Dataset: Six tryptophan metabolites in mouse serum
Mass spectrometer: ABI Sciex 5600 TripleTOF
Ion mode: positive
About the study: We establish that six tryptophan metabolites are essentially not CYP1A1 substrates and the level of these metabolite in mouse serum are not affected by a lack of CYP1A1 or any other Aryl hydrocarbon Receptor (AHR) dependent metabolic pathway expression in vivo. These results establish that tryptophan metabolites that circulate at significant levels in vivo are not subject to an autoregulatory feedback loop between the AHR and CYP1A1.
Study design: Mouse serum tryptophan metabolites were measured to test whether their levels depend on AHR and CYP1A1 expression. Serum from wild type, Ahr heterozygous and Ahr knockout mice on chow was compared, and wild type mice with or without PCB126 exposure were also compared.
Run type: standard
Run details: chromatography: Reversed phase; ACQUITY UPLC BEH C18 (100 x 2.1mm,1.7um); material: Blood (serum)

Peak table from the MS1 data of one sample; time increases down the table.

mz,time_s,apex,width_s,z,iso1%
139.9876,535,9.5e1,12,-,-
202.2157,535,8.6e1,12,-,-
344.1725,535,7.5e1,12,-,-
363.0791,537,1.6e2,24,-,-
75.0441,537,7.1e1,43,-,-
285.2790,537,6.8e1,24,-,-
337.2212,539,9.4e1,19,-,-
417.1650,542,3.2e2,12,-,-
191.1061,542,1.2e2,21,-,-
323.1455,542,1.1e2,24,-,-
261.1306,542,1.0e2,36,-,-
253.1786,542,9.4e1,36,-,-
309.1666,542,8.0e1,26,-,-
276.1205,542,7.6e1,17,-,-
54.4968,542,7.3e1,57,-,-
103.9563,542,7.2e1,21,-,-
237.1455,542,6.9e1,33,-,-
115.9394,542,6.2e1,24,-,-
127.0764,542,4.5e1,17,-,-
73.5318,542,4.2e1,17,-,-
255.0584,544,4.3e2,12,-,-
293.8554,544,4.0e2,12,-,-
142.9642,544,3.6e2,14,-,-
782.5680,544,3.3e2,12,-,-
336.1301,544,3.3e2,10,-,-
392.2881,544,2.6e2,38,-,-
221.1141,544,2.4e2,17,-,-
349.1900,544,2.4e2,33,-,-
447.2922,544,2.2e2,24,-,-
140.9943,544,2.2e2,17,-,-
239.1257,544,2.2e2,10,-,-
342.0987,544,2.0e2,10,-,-
253.9085,544,1.9e2,12,-,-
108.9606,544,1.9e2,12,-,-
414.2691,544,1.6e2,36,-,-
313.1419,544,1.4e2,38,-,-
367.2080,544,1.3e2,14,-,-
253.1402,544,1.3e2,36,-,-
355.1699,544,1.3e2,12,-,-
155.0679,544,1.1e2,14,-,-
354.9320,544,1.0e2,24,-,-
155.1058,544,9.9e1,43,-,-
235.1697,544,9.2e1,26,-,-
390.2541,544,7.9e1,31,-,-
267.1545,544,5.4e1,24,-,-
285.1303,547,4.7e2,26,-,-
163.0765,547,2.1e2,36,-,-
131.9680,547,1.9e2,12,-,-
123.9654,547,1.5e2,24,-,-
249.1845,547,1.4e2,36,-,-
171.1006,547,1.3e2,12,-,-
333.2098,547,1.2e2,26,-,-
129.0523,547,1.2e2,14,-,-
183.0623,547,1.0e2,26,-,-
120.9689,549,6.2e1,59,-,-
319.1077,551,4.8e2,12,-,-
341.0902,551,3.2e2,14,-,-
245.0776,551,7.2e1,24,-,-
56.9417,551,4.9e1,14,-,-
183.9626,551,3.9e1,17,-,-
222.1459,554,1.4e2,12,-,-
277.1024,554,9.6e1,26,-,-
101.0602,554,5.2e1,31,-,-
343.1038,556,5.4e2,12,-,-
295.8509,556,1.9e2,17,-,-
291.1156,556,1.4e2,12,-,-
299.1110,556,1.3e2,24,-,-
245.0999,556,8.9e1,24,-,-
300.1506,556,6.6e1,21,-,-
185.9226,556,5.2e1,17,-,-
79.9961,556,4.8e1,21,-,-
305.1582,558,3.2e2,12,-,-
233.0791,558,2.5e2,10,-,-
327.1749,558,2.2e2,10,-,-
275.1159,558,2.2e2,12,-,-
247.8917,558,1.9e2,26,-,-
311.1487,558,1.7e2,14,-,-
167.9163,558,1.7e2,17,-,-
296.8612,558,1.7e2,12,-,-
153.0533,558,1.5e2,17,-,-
327.0776,558,1.4e2,12,-,-
160.9621,558,1.3e2,31,-,-
201.0727,558,1.3e2,14,-,-
87.9367,558,1.1e2,55,-,-
144.9825,558,9.5e1,26,-,-
151.1117,558,8.8e1,74,-,-
69.0447,558,8.7e1,102,-,-
251.1868,558,8.3e1,10,-,-
289.1256,558,7.1e1,19,-,-
469.0007,561,2.1e2,10,-,-
252.1579,561,1.5e2,29,-,-
239.1617,561,6.3e1,21,-,-
295.1513,566,1.7e2,62,-,-
279.0951,566,1.4e2,17,-,-
119.0868,566,1.3e2,24,-,-
237.1097,566,1.3e2,33,-,-
275.1626,566,1.0e2,17,-,-
285.2794,566,9.7e1,26,-,-
387.8262,566,9.0e1,17,-,-
279.1206,566,7.0e1,33,-,-
410.2737,566,6.9e1,24,-,-
141.0695,566,5.9e1,24,-,-
335.1258,568,7.1e2,76,-,-
761.5900,568,3.7e2,21,-,-
291.1584,568,2.5e2,12,-,-
101.9622,568,2.5e2,14,-,-
251.1240,568,2.2e2,12,-,-
351.2371,568,2.0e2,21,-,-
221.1156,568,1.8e2,12,-,-
187.9260,568,1.7e2,14,-,-
256.0791,568,1.5e2,33,-,-
323.1837,568,1.5e2,21,-,-
253.1427,568,1.3e2,26,-,-
183.1006,568,1.1e2,12,-,-
67.5219,568,1.1e2,17,-,-
337.1606,568,1.0e2,24,-,-
251.1628,568,9.7e1,36,-,-
148.9325,568,8.3e1,38,-,-
281.1362,568,6.8e1,14,-,-
174.9556,568,5.4e1,36,-,-
73.5311,568,4.6e1,17,-,-
272.8804,568,4.5e1,19,-,-
336.1258,570,2.8e2,29,-,-
185.0776,570,2.5e2,12,-,-
417.1630,570,2.5e2,21,-,-
139.9873,570,2.5e2,24,-,-
271.1153,570,2.4e2,21,-,-
409.2812,570,2.1e2,10,-,-
303.8837,570,2.1e2,76,-,-
128.9687,570,2.0e2,26,-,-
82.0140,570,1.9e2,12,-,-
351.1000,570,1.6e2,12,-,-
459.2588,570,1.5e2,26,-,-
265.8618,570,1.3e2,26,-,-
219.8990,570,1.0e2,50,-,-
123.0976,570,1.0e2,50,-,-
197.1169,570,1.0e2,26,-,-
130.1583,570,8.7e1,43,-,-
204.0995,570,8.4e1,26,-,-
294.8604,570,8.0e1,24,-,-
393.2086,573,1.1e2,24,-,-
267.1196,573,5.3e1,19,-,-
373.0999,575,1.3e2,21,-,-
358.1988,575,9.9e1,14,-,-
185.9226,575,5.7e1,10,-,-
371.2064,577,1.9e2,12,-,-
235.1302,577,1.6e2,59,-,-
372.1041,577,1.6e2,36,-,-
355.1109,577,1.4e2,10,-,-
327.1117,577,1.3e2,19,-,-
345.1868,577,1.1e2,36,-,-
353.1568,577,1.1e2,24,-,-
235.1702,577,9.6e1,14,-,-
398.7589,577,7.1e1,29,-,-
536.1646,577,7.1e1,17,-,-
121.9667,577,6.7e1,24,-,-
315.1776,580,6.8e2,29,1,26
96.9605,580,6.6e2,321,-,-
415.2317,580,4.4e2,12,-,-
125.0945,580,2.8e2,12,-,-
393.2954,580,2.6e2,19,-,-
87.9240,580,2.2e2,10,-,-
782.5674,580,2.2e2,12,-,-
225.1105,580,2.2e2,7,-,-
154.9654,580,2.2e2,10,-,-
453.3041,580,1.8e2,24,-,-
475.2867,580,1.7e2,26,-,-
138.9763,580,1.7e2,38,-,-
225.9118,580,1.6e2,24,-,-
146.0587,580,1.3e2,33,-,-
117.9580,580,1.3e2,26,-,-
153.0905,580,1.2e2,19,-,-
512.3470,580,9.8e1,14,-,-
214.9157,580,9.5e1,26,-,-
172.9554,580,9.4e1,26,-,-
250.1776,580,9.1e1,26,-,-
285.1660,580,7.3e1,17,-,-
352.2398,582,1.0e2,29,-,-
153.1271,582,8.9e1,43,-,-
209.1149,582,7.7e1,45,-,-
183.1353,585,7.9e2,10,-,-
213.1470,585,1.3e2,31,-,-
365.1950,585,1.1e2,45,-,-
425.3115,585,9.8e1,14,-,-
356.2788,585,8.0e1,26,-,-
486.8229,585,7.6e1,26,-,-
419.3151,585,6.7e1,36,-,-
327.1792,589,1.6e2,33,-,-
343.1700,589,1.5e2,17,-,-
253.9080,589,1.1e2,14,-,-
69.0147,589,1.1e2,17,-,-
195.0999,589,1.0e2,76,-,-
275.1621,589,9.8e1,19,-,-
155.0008,589,8.3e1,14,-,-
341.1568,589,8.1e1,14,-,-
454.3013,589,7.3e1,14,-,-
187.9244,589,7.1e1,17,-,-
373.1805,592,2.2e2,19,-,-
782.5561,592,2.2e2,24,-,-
158.1528,592,1.5e2,17,-,-
